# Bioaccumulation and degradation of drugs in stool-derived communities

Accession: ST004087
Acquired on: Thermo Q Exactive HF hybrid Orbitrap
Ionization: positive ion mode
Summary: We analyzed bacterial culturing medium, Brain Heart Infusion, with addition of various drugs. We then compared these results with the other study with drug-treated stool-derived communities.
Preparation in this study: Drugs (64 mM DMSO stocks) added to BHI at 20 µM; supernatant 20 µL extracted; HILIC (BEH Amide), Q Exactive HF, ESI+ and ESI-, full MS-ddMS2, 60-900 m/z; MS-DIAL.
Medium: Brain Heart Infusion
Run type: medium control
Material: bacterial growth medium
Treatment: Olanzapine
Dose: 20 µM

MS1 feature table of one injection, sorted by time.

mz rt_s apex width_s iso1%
114.0661 101 2.8e6 2 -
113.0347 101 2.5e6 4 -
138.0429 101 2.5e6 4 -
102.1029 101 2.2e6 5 -
313.1938 101 1.5e6 6 -
316.1576 101 1.5e6 5 -
107.0705 101 1.0e6 62 -
217.1182 101 9.5e5 11 -
314.2552 101 9.4e5 5 -
314.7163 101 8.5e5 4 -
301.1550 101 4.7e5 5 -
95.0495 101 4.6e5 3 -
120.0557 102 2.1e6 4 -
81.0174 102 1.1e6 9 -
182.1037 102 1.0e6 3 -
311.1328 102 9.0e5 4 -
157.0739 102 7.1e5 5 -
282.1542 102 6.3e5 2 -
158.5772 102 4.8e5 2 -
146.0712 102 2.2e6 4 -
144.0808 102 1.7e6 3 -
368.0285 103 3.0e6 6 -
278.1136 103 2.6e6 5 -
311.6017 103 2.2e6 6 -
213.0485 103 1.8e6 4 -
284.1391 103 1.5e6 6 -
458.0613 103 1.3e6 2 -
254.1235 103 1.2e6 7 -
269.3383 103 6.7e5 2 -
78.5368 103 4.1e6 5 -
67.0264 103 3.7e6 5 -
363.0498 103 3.2e6 5 -
256.0902 103 3.0e6 5 -
78.5383 103 2.8e6 5 -
128.1071 103 2.6e6 5 -
314.7056 103 2.3e6 6 -
198.0257 103 1.8e6 4 -
589.1194 103 1.5e6 5 -
314.2512 103 1.4e6 5 -
312.1400 103 1.4e6 4 -
212.0413 103 1.1e6 4 -
78.7850 103 9.9e5 5 -
67.2762 103 7.1e5 4 -
274.2740 103 6.7e5 2 -
72.3282 103 5.9e5 3 -
67.2770 103 5.7e5 2 -
158.0755 103 1.9e6 3 -
100.1124 103 1.5e6 7 -
177.5910 103 1.3e6 4 -
136.0756 103 1.2e6 3 -
101.1076 103 1.0e6 4 -
78.7863 103 9.3e5 5 -
215.1024 103 8.5e5 5 -
298.1250 103 7.1e5 5 -
124.0757 103 6.5e5 4 -
160.1080 104 1.6e6 3 -
201.0870 104 1.4e6 4 -
141.0006 104 1.1e6 11 -
229.0971 104 9.4e5 9 -
223.1440 104 4.5e6 3 -
245.1283 104 8.2e5 5 -
83.0608 105 3.9e6 6 -
522.1026 105 2.1e6 3 -
158.0271 105 1.6e6 27 -
195.1606 105 9.9e5 2 -
230.1440 105 3.2e6 3 -
435.0824 105 2.0e6 3 -
213.0869 105 1.4e6 3 -
635.1614 105 7.7e5 2 -
150.0585 105 6.4e5 7 -
89.5072 105 5.3e5 3 -
104.0705 105 1.0e6 3 -
327.0500 105 9.8e5 2 -
186.1237 105 8.3e5 2 -
100.0873 105 7.6e5 2 -
209.1285 105 6.1e5 2 -
261.1447 106 1.3e6 4 -
296.0328 106 1.1e6 3 -
127.0868 106 1.0e6 3 -
136.0481 106 1.2e6 3 -
186.9809 106 6.7e5 6 -
102.0916 107 3.3e6 5 -
116.1435 107 2.5e6 19 -
255.0176 107 1.2e6 3 -
98.5123 107 2.7e6 17 -
85.0845 107 5.9e5 3 -
89.0423 107 3.2e6 4 -
106.0688 107 2.4e6 4 -
170.1289 107 8.0e5 2 -
181.9882 107 7.5e5 13 -
179.1179 107 6.4e5 7 -
103.8089 108 1.5e6 5 -
139.1231 108 9.0e5 5 -
153.1023 108 4.5e6 12 -
81.0339 108 3.0e6 3 -
60.0814 108 2.2e6 4 -
312.1917 108 1.9e6 3 -
184.9855 108 1.0e6 10 -
112.0870 108 8.9e5 3 -
164.0567 108 7.0e5 2 -
175.1192 108 4.3e5 10 -
188.1281 109 4.1e6 6 11
207.2069 109 3.9e6 2 -
104.4073 109 1.3e6 4 -
328.9154 109 8.5e5 6 -
200.9958 109 6.6e5 3 -
148.1139 109 6.3e5 2 -
142.1227 109 9.9e5 8 -
247.1189 109 8.4e5 5 -
202.1227 109 6.7e5 22 -
164.1363 110 7.4e5 30 -
273.1444 110 5.0e5 4 -
251.1754 110 1.8e6 3 -
97.9691 110 9.3e5 9 -
189.0871 110 7.9e5 2 -
289.0118 110 6.7e5 4 -
215.0931 110 4.3e6 46 -
216.0855 110 1.9e6 40 -
156.1020 110 1.1e6 2 -
187.0866 110 5.3e5 2 -
287.8887 110 4.6e5 4 -
72.0813 111 4.4e6 4 -
85.0765 111 3.7e6 3 -
285.1600 111 1.3e6 2 -
146.9804 111 5.3e5 5 -
214.1186 111 2.7e6 3 -
186.0762 111 2.5e6 3 -
180.1019 111 1.9e6 3 -
208.1810 111 1.4e6 2 -
390.1759 111 7.0e5 3 -
247.1079 111 5.3e5 2 -
272.1606 111 4.8e5 5 -
151.0867 111 4.6e5 2 -
171.1129 111 3.9e5 3 -
510.2926 111 3.9e5 6 -
95.0607 111 3.6e5 2 -
156.0769 112 4.4e6 2 -
230.1024 112 4.3e6 4 11
90.0553 112 3.1e6 10 -
111.0919 112 8.4e5 8 -
311.1060 112 6.1e5 2 -
89.0601 112 5.8e5 24 -
170.0925 112 5.2e5 2 -
198.1125 112 4.8e5 4 -
128.0820 112 4.3e5 2 -
270.0950 112 4.2e5 2 -
609.3604 112 3.9e5 2 -
299.1755 112 3.7e5 2 -
197.1286 112 3.8e6 3 9
74.0969 112 3.7e6 14 7
88.0761 112 3.5e6 2 -
747.3713 112 2.0e6 5 48
158.0925 112 1.7e6 2 -
129.1024 112 9.5e5 4 -
272.1281 112 8.2e5 2 -
101.1076 112 6.0e5 3 -
313.2121 112 5.7e5 3 -
487.2763 112 5.1e5 5 -
98.0715 112 4.0e5 2 -
151.0754 113 2.1e6 3 -
168.1020 113 1.7e6 3 -
182.0812 113 9.8e5 5 -
243.1452 113 5.1e5 4 -
413.2397 113 5.0e5 7 -
212.1030 113 4.6e5 7 -
248.1128 113 4.4e5 3 -
267.1705 113 4.2e5 3 -
154.1056 113 4.2e5 7 -
92.0372 113 3.3e5 16 -
220.1081 113 6.6e5 2 -
307.1441 113 3.9e5 3 -
90.0553 113 4.1e6 4 4
293.1134 113 1.0e6 2 -
86.0604 113 9.7e5 9 -
310.2126 113 8.5e5 3 -
261.1235 113 7.7e5 4 -
489.3078 113 7.2e5 5 -
126.0551 113 7.0e5 17 -
104.0709 113 5.4e5 24 -
354.1660 113 4.5e5 5 -
624.2460 113 4.4e5 6 -
176.0918 114 1.2e6 6 -
378.2392 114 9.1e5 5 20
264.1133 114 9.0e5 3 -
271.1439 114 8.8e5 3 -
416.3233 114 7.9e5 3 26
457.3388 114 6.1e5 3 -
503.2533 114 4.2e5 4 -
328.1867 114 4.1e5 5 -
521.2245 114 4.1e5 2 -
129.0660 114 4.0e5 7 -
167.0696 114 3.7e5 2 -
269.1861 114 3.6e6 6 16
155.0815 114 1.2e6 3 -
305.1497 114 7.3e5 3 -
127.0867 114 6.0e5 4 -
219.1128 114 5.1e5 7 -
331.1977 114 5.0e5 4 -
325.1872 114 4.0e5 3 -
136.0758 114 3.7e5 4 -
123.0918 114 3.7e5 9 -
651.3714 114 3.3e5 2 -
505.2297 115 2.0e6 3 28
324.2030 115 1.7e6 4 20
275.1026 115 1.1e6 3 -
398.2400 115 9.5e5 5 -
542.2824 115 9.5e5 3 25
455.3228 115 8.8e5 4 29
347.1966 115 8.2e5 2 -
568.2981 115 8.1e5 3 41
586.3815 115 7.1e5 3 35
140.1070 115 7.1e5 3 -
110.0603 115 6.9e5 3 -
399.2239 115 6.8e5 8 -
520.2405 115 6.5e5 2 -
590.2841 115 5.8e5 3 -
382.1836 115 5.5e5 2 -
224.1282 115 4.8e5 4 -
324.1291 115 4.5e5 4 -
180.1131 115 4.5e5 3 -
431.2652 115 4.2e5 5 -
372.2242 115 4.1e5 3 -
369.2135 115 3.9e5 5 -
118.1228 115 3.5e5 14 -
121.0649 115 3.7e6 1 -
232.1544 115 2.1e6 4 13
237.1598 115 1.4e6 4 18
479.2117 115 1.0e6 4 25
270.1449 115 9.8e5 4 -
501.2710 115 9.0e5 2 -
68.1300 115 8.7e5 2 -
113.0712 115 6.8e5 3 -
66.1159 115 6.6e5 2 -
266.1863 115 6.0e5 4 -
196.1446 115 6.0e5 3 -
370.0697 115 5.5e5 5 -
372.2131 115 4.2e5 4 -
337.2235 115 4.2e5 3 -
265.1181 115 3.9e5 6 -
234.1336 115 3.5e5 4 -
590.3293 115 3.3e5 3 -
251.1006 115 3.2e5 4 -
125.0711 115 3.4e6 6 -
153.0407 115 2.3e6 2 -
120.0810 115 2.1e6 5 9
169.2571 115 1.2e6 2 -
324.0642 115 1.2e6 5 -
133.0721 115 7.8e5 2 -
230.1155 115 6.2e5 4 -
511.1489 115 6.0e5 3 -
100.1124 115 5.3e5 8 -
84.1263 115 5.2e5 2 -
269.1320 115 4.8e5 2 -
239.1500 115 4.1e5 3 -
326.1711 115 3.5e5 7 -
554.2133 115 3.4e5 3 -
365.1821 116 3.7e6 3 17
507.2817 116 2.1e6 2 27
134.0714 116 1.8e6 3 -
206.0846 116 1.7e6 4 -
128.1071 116 1.6e6 4 -
479.2617 116 1.4e6 2 23
287.1715 116 1.2e6 4 -
231.1339 116 9.4e5 7 -
203.0485 116 7.6e5 4 -
211.1078 116 7.5e5 5 -
275.1391 116 6.4e5 7 -
312.1302 116 5.8e5 3 -
141.0659 116 5.6e5 4 -
115.0868 116 5.4e5 4 -
406.1973 116 4.9e5 3 -
144.1019 116 4.9e5 11 -
188.1393 116 4.7e5 2 -
261.1446 116 4.6e5 4 -
206.1026 116 4.3e5 7 -
449.2007 116 3.6e5 3 -
91.0546 116 3.6e5 6 -
225.1597 116 3.3e5 9 -
199.1442 116 3.2e5 5 -
84.0451 116 3.2e5 6 -
138.0914 116 4.0e6 2 9
473.2763 116 3.9e6 3 27
222.1714 116 3.5e6 3 15
190.1074 116 2.0e6 7 9
427.2189 116 1.9e6 3 19
205.0642 116 1.7e6 3 -
264.1343 116 1.6e6 5 15
366.2020 116 1.1e6 2 -
329.0431 116 9.6e5 5 -
274.1761 116 6.0e5 4 -
573.3039 116 5.8e5 3 -
322.1872 116 5.2e5 2 -
62.7879 116 5.1e5 2 -
216.1231 116 4.2e5 2 -
588.3754 116 4.0e5 4 -
339.1665 116 4.0e5 4 -
103.0545 116 4.0e5 4 -
701.3871 116 3.5e5 3 -
360.2131 116 3.3e5 5 -
125.0711 117 4.2e6 2 6
203.1027 117 2.9e6 4 11
303.1704 117 2.4e6 5 16
544.2405 117 2.2e6 2 32
221.1034 117 1.4e6 3 -
295.1289 117 1.1e6 3 -
604.3346 117 1.0e6 3 34
114.0552 117 7.0e5 5 -
443.3228 117 6.0e5 4 -
146.1288 117 5.9e5 3 -
641.3293 117 4.9e5 3 -
228.1343 117 4.6e5 3 -
259.1442 117 3.7e5 5 -
338.1826 117 3.5e5 2 -
484.2771 117 3.3e5 2 -
60.0643 117 2.2e6 9 -
262.0976 117 1.6e6 2 21
392.2545 117 1.3e6 3 24
475.2925 117 1.2e6 4 29
242.1863 117 1.1e6 2 -
151.0866 117 9.0e5 3 -
60.0580 117 7.3e5 9 -
230.1864 117 6.0e5 3 -
193.0972 117 5.5e5 3 -
245.1285 117 5.4e5 4 -
574.2863 117 5.3e5 2 -
374.1825 117 3.8e5 2 -
631.2511 117 3.8e5 2 -
342.1809 117 3.5e5 3 -
330.1813 117 3.3e5 3 -
586.3599 117 3.3e5 2 -
172.1081 117 2.0e6 2 -
248.1395 117 5.1e5 7 -
318.2176 117 5.0e5 3 -
572.3658 117 4.4e5 3 -
150.0662 117 3.8e5 3 -
257.1496 117 3.7e5 7 -
400.2555 117 3.3e5 2 -
175.0866 118 1.9e6 2 -
239.1754 118 1.9e6 2 -
283.1288 118 7.0e5 3 -
184.0968 118 6.7e5 2 -
160.1333 118 5.9e5 5 -
259.1035 118 5.1e5 2 -
208.1556 118 4.6e5 2 -
275.1601 118 4.2e5 9 -
428.2505 118 3.7e5 4 -
553.3788 118 3.7e5 6 -
512.2870 118 3.5e5 6 -
143.1179 118 3.4e6 3 9
211.1190 118 1.3e6 2 -
84.0560 118 5.3e5 2 -
390.1759 118 4.7e5 2 -
246.1335 118 4.5e5 7 -
75.0688 118 3.8e5 2 -
184.0830 118 3.4e5 3 -
200.0918 119 2.1e6 3 -
109.0763 119 1.8e6 3 -
402.3075 119 1.7e6 3 24
298.1147 119 1.0e6 3 -
147.0553 119 9.3e5 2 -
117.1025 119 8.0e5 3 -
138.1026 119 6.9e5 3 -
376.2102 119 6.3e5 2 -
177.1386 119 6.2e5 2 -
213.1597 119 5.1e5 7 -
280.9955 119 4.1e5 5 -
434.2767 119 4.0e5 3 -
152.0819 119 3.5e5 5 -
285.1345 119 4.4e6 2 18
169.0972 119 3.7e6 2 7
127.0728 119 2.6e6 2 -
303.1339 119 1.2e6 2 -
215.0485 119 8.3e5 5 -
231.1449 119 3.9e5 2 -
62.7869 119 2.9e6 2 -
252.1473 119 2.8e6 2 -
131.0947 119 2.7e6 3 -
62.7879 119 2.1e6 2 -
594.3973 119 2.0e6 2 33
441.3072 119 2.0e6 5 26
299.1965 119 1.0e6 4 22
473.3448 119 9.5e5 2 -
351.0751 119 9.2e5 2 -
110.0715 119 8.9e5 2 -
221.0920 119 8.0e5 5 -
273.1323 119 6.8e5 2 -
291.1160 119 3.8e5 2 -
760.4237 119 3.6e5 2 -
309.2031 119 3.5e5 2 -
63.0377 119 3.5e5 2 -
113.0842 119 3.2e5 2 -
264.1707 120 2.8e6 3 15
231.1128 120 1.7e6 2 -
370.2085 120 1.6e6 2 21
169.0608 120 1.5e6 3 -
186.0873 120 1.5e6 2 -
552.3755 120 1.1e6 7 -
625.3673 120 1.0e6 2 -
100.0509 120 9.9e5 2 -
99.0556 120 7.6e5 3 -
